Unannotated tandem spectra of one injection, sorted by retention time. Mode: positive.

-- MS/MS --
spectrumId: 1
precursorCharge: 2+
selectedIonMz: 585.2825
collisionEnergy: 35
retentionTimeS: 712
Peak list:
315.028/114
320.258/347
346.959/103
352.768/380
402.011/121
403.394/146
439.129/1000
488.422/302
539.146/165
553.070/178
566.839/210
568.055/170

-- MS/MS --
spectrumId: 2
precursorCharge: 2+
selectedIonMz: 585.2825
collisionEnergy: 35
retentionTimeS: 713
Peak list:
234.401/188
341.967/206
390.271/295
437.506/1000
438.142/328
440.440/722
447.493/252
482.361/934
485.813/382
488.035/359

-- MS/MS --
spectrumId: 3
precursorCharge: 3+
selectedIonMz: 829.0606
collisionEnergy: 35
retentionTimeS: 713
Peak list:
433.058/1000

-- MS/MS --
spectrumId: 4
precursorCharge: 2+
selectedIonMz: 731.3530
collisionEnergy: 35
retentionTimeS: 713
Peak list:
312.813/651
371.051/291
385.221/496
498.811/593
551.032/382
582.825/262
584.845/442
594.853/1000
713.252/999
1080.984/359

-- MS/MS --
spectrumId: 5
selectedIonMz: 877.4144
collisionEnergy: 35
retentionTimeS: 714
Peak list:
694.454/617
706.695/1000

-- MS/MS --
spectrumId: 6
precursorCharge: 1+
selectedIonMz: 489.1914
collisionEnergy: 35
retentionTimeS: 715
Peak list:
147.976/1000
193.004/62
221.186/68
325.994/53
341.966/38
343.957/358
473.064/71

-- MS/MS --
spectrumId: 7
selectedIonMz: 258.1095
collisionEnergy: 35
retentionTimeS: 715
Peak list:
103.980/1000

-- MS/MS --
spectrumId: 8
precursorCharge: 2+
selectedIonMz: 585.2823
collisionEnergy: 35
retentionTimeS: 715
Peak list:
201.155/130
222.032/130
329.262/247
331.230/154
348.252/370
349.220/233
378.125/281
389.738/336
424.169/267
439.167/203
440.261/1000
469.439/142
487.145/162
488.144/520
568.308/273

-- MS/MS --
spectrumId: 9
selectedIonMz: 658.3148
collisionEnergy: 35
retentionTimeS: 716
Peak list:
298.092/128
314.974/1000
316.033/922
382.361/56
420.461/89
511.443/151
512.074/892
526.919/232
528.043/237
568.393/225
569.617/108

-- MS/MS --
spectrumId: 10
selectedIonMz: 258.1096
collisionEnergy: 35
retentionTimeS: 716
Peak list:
104.002/1000

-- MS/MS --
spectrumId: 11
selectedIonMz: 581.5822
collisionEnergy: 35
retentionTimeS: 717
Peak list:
198.059/193
250.984/247
297.178/232
314.738/390
337.955/327
385.143/390
398.259/343
434.854/1000
458.829/201
462.034/350
476.525/257
479.891/594
483.455/414
520.556/248
546.994/187
564.734/421

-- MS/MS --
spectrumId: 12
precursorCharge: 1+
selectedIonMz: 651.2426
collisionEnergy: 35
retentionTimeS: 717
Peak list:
262.078/587
271.147/519
366.975/549
380.268/276
489.187/502
501.651/759
505.285/830
513.459/332
515.418/860
519.356/972
521.919/471
527.975/1000
553.227/304
561.080/337
579.087/917
592.081/333
633.452/247

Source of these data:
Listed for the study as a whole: Petroselinum crispum, blank sample
Mass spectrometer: LTQ-FT (Thermo Fisher Scientific)
Run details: treatment: greenhouse grown; tissue: shoot; cultivar: Paramount; organism: Petroselinum crispum
Title: LC-MS analysis of parsley
Accession: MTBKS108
